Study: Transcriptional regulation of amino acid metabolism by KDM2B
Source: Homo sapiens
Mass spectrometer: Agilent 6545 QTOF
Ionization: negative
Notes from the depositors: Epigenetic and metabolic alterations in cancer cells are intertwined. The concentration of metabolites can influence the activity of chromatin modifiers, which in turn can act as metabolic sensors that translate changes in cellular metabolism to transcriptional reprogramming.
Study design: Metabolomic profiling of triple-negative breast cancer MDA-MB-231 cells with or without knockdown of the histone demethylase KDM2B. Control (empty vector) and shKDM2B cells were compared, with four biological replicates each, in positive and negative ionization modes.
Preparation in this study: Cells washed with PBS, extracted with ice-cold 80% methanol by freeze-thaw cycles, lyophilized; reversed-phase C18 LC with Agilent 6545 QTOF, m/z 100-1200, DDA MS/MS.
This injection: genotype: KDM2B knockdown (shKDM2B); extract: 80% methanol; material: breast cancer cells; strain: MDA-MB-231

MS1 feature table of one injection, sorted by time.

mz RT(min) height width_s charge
276.0174 2.50 6.6e4 7 1
123.0075 2.50 4.8e4 231 -
203.0336 2.50 4.5e4 6 -
166.0628 2.50 4.5e4 2 -
283.1644 2.50 4.4e4 5 1
433.1942 2.50 4.3e4 5 1
198.0737 2.51 2.7e5 6 -
161.0252 2.51 1.7e5 3 -
147.0096 2.51 1.3e5 82 -
146.0254 2.51 1.2e5 136 -
207.0313 2.51 9.9e4 79 -
172.0606 2.51 8.0e4 4 -
295.0422 2.51 8.0e4 5 1
160.0969 2.51 7.0e4 4 -
260.0454 2.51 6.0e4 6 -
234.0783 2.51 4.9e4 4 -
284.0252 2.51 4.7e4 7 -
175.0407 2.52 3.7e5 28 -
251.1037 2.52 1.8e5 4 1
190.0008 2.52 1.7e5 5 -
196.0721 2.52 3.2e5 4 -
199.0716 2.52 1.1e5 4 -
200.0556 2.52 5.6e4 5 -
453.0762 2.54 9.6e4 5 1
263.0707 2.54 5.5e4 4 -
279.0655 2.54 5.5e4 6 -
190.0711 2.57 3.9e5 5 -
360.1417 2.57 5.3e4 5 1
237.0878 2.59 9.2e4 4 1
740.1868 2.59 5.9e4 4 1
178.9995 2.62 1.3e5 100 -
305.0453 2.63 3.5e5 6 -
133.0494 2.64 3.0e5 5 -
293.0815 2.64 8.5e4 3 1
277.0862 2.65 1.8e5 3 1
160.0240 2.67 8.8e4 6 -
364.1190 2.68 9.3e4 5 1
98.0233 2.69 2.5e5 8 -
273.0726 2.70 8.7e4 4 1
174.0083 2.70 5.6e4 7 -
286.0506 2.72 1.1e5 4 -
415.2306 2.72 6.0e4 4 1
317.0987 2.72 4.7e4 5 1
337.0449 2.73 1.4e5 5 1
400.0794 2.73 1.0e5 5 -
190.0009 2.76 9.9e4 61 -
482.1455 2.76 6.1e4 7 1
274.1413 2.77 7.1e4 4 1
479.0921 2.77 6.6e4 5 1
302.1353 2.77 5.9e4 4 1
359.1568 2.80 4.5e4 5 -
226.8840 2.82 9.7e4 6 -
158.0131 2.83 1.1e5 111 -
228.8808 2.83 6.7e4 6 -
330.1137 2.83 5.5e4 16 -
262.8614 2.83 5.0e4 6 -
201.1234 2.84 3.8e5 5 -
219.0769 2.86 2.2e5 4 1
328.1174 2.86 2.0e5 17 1
202.1077 2.86 1.1e5 17 -
193.0154 2.86 5.0e4 56 -
360.1274 2.86 4.4e4 8 1
176.0361 2.87 2.7e5 119 -
163.0409 2.87 5.5e4 5 -
356.0685 2.88 8.9e4 5 1
322.0537 2.89 9.2e4 4 1
144.0653 2.90 3.4e5 5 -
129.0545 2.91 1.1e5 27 -
247.0390 2.94 1.6e5 5 -
709.3260 2.94 5.2e4 4 2
535.1547 2.96 3.3e5 4 1
313.0790 2.96 1.9e5 5 1
325.0318 2.96 1.9e5 5 1
343.0894 2.96 1.7e5 5 1
365.0499 2.96 1.6e5 5 1
571.1311 2.96 1.5e5 3 1
330.0697 2.96 8.4e4 4 -
557.1368 2.96 6.4e4 3 1
302.0657 2.97 1.4e5 5 -
586.1413 2.97 6.1e4 3 1
298.0697 2.97 5.8e4 5 -
550.1652 2.97 4.5e4 4 1
328.0894 2.98 1.7e5 4 1
129.0180 2.99 3.4e5 6 -
318.0608 2.99 2.7e5 4 1
360.0721 2.99 2.2e5 4 -
350.0717 2.99 5.0e4 4 -
194.0347 3.00 9.7e4 51 -
335.0676 3.01 1.8e5 3 1
376.0665 3.01 4.3e4 5 -
187.1080 3.02 1.3e5 4 -
249.0548 3.02 1.2e5 4 -
521.9840 3.03 3.1e5 143 -
245.1141 3.03 6.2e4 4 1
664.1190 3.04 1.1e5 5 1
352.8747 3.05 7.3e4 5 1
114.0545 3.06 2.0e5 5 -
260.0206 3.06 8.1e4 5 -
228.0098 3.06 6.6e4 5 -
160.0605 3.06 6.3e4 3 -
224.0229 3.06 5.5e4 5 -
294.1098 3.06 1.0e5 4 1
249.9922 3.06 7.3e4 5 -
486.2689 3.10 8.8e4 4 1
237.1007 3.10 8.8e4 4 -
360.0867 3.11 7.6e4 4 1
251.1038 3.12 1.9e5 4 1
222.0434 3.13 5.2e4 5 -
363.1342 3.15 7.6e4 4 1
460.2050 3.15 4.8e4 4 1
207.8360 3.16 5.7e4 71 -
332.1469 3.16 4.5e4 4 -
316.5314 3.16 4.4e4 4 2
164.9263 3.17 1.1e5 51 -
127.0388 3.18 5.0e4 8 -
218.0487 3.18 4.7e4 6 -
201.8014 3.19 9.9e4 71 -
142.0497 3.22 2.0e5 5 -
467.0911 3.22 1.4e5 4 1
308.1257 3.23 3.5e5 4 1
344.1012 3.23 4.5e4 4 1
328.0456 3.24 1.7e5 4 1
174.0444 3.24 6.2e4 6 -
580.0309 3.24 5.5e4 81 -
130.0496 3.24 1.5e5 8 -
202.0715 3.24 9.9e4 5 -
193.8146 3.24 5.4e4 47 -
452.1673 3.24 4.6e4 5 1
497.1032 3.25 3.4e5 4 1
406.1738 3.29 9.3e4 4 1
360.1417 3.29 4.6e4 4 1
205.8390 3.30 6.1e4 55 -
281.1146 3.30 9.0e4 4 1
326.1359 3.30 5.4e4 24 1
220.0822 3.30 4.3e4 4 -
132.9450 3.31 7.8e4 7 -
251.1038 3.32 3.2e5 4 1
216.0868 3.32 2.1e5 4 -
88.0025 3.33 6.3e4 124 -
320.1726 3.34 6.4e4 4 1
348.0874 3.35 2.5e5 5 1
180.0656 3.35 6.1e4 5 -
215.1394 3.38 1.8e5 4 -
295.0940 3.39 3.4e5 4 1
222.0400 3.39 2.2e5 4 1
375.0501 3.39 4.4e4 4 1
309.1093 3.40 4.0e5 4 1
316.1513 3.40 2.3e5 4 1
231.0441 3.40 1.3e5 4 1
220.0280 3.41 8.0e4 4 -
205.0349 3.46 7.1e4 4 -
579.0283 3.47 2.8e5 98 -
283.0763 3.47 1.3e5 4 1
183.0266 3.48 4.9e4 6 -
233.0963 3.50 8.1e4 4 -
365.1357 3.50 4.3e4 4 -
292.1308 3.50 3.5e5 4 1
625.1600 3.51 1.4e5 4 1
249.0548 3.51 5.2e4 4 -
571.1311 3.54 1.3e5 4 1
423.1530 3.57 1.2e5 3 1
643.1173 3.57 4.8e4 4 1
265.1194 3.58 3.1e5 4 1
165.0205 3.58 1.2e5 9 -
271.0476 3.58 5.8e4 129 -
135.0286 3.59 4.7e4 3 -
283.0685 3.61 9.9e4 4 -
373.1728 3.61 6.5e4 4 -
306.0585 3.62 1.6e5 4 1
330.1307 3.62 5.6e4 5 1
342.0353 3.62 5.1e4 4 1
497.1030 3.63 5.7e4 4 1
162.8379 3.64 7.1e4 72 -
294.1229 3.64 6.0e4 4 -
258.1458 3.65 3.0e5 3 1
193.0155 3.65 6.5e4 33 -
360.1417 3.66 1.3e5 4 1
438.1517 3.66 8.0e4 4 1
231.0442 3.66 6.8e4 4 1
113.9875 3.66 6.4e4 33 -
277.0860 3.67 3.3e5 4 1
293.0815 3.67 4.8e4 6 -
287.0340 3.67 2.5e5 5 1
160.8407 3.67 7.5e4 73 -
198.9357 3.68 1.4e5 73 -
417.1090 3.68 9.8e4 4 1
135.0093 3.68 5.3e4 192 -
190.0169 3.69 1.2e5 3 -
235.9260 3.69 5.6e4 58 -
140.9926 3.70 5.2e4 49 -
190.9277 3.71 1.2e5 15 -
223.8483 3.72 6.3e4 47 -
283.0686 3.73 5.7e4 3 -
233.0963 3.74 1.8e5 3 -
221.8510 3.74 6.3e4 47 -
387.2246 3.74 6.1e4 4 1
174.9551 3.74 4.2e5 70 -
376.1184 3.74 1.1e5 4 1
217.1186 3.74 6.8e4 3 -
358.1260 3.76 7.8e4 4 1
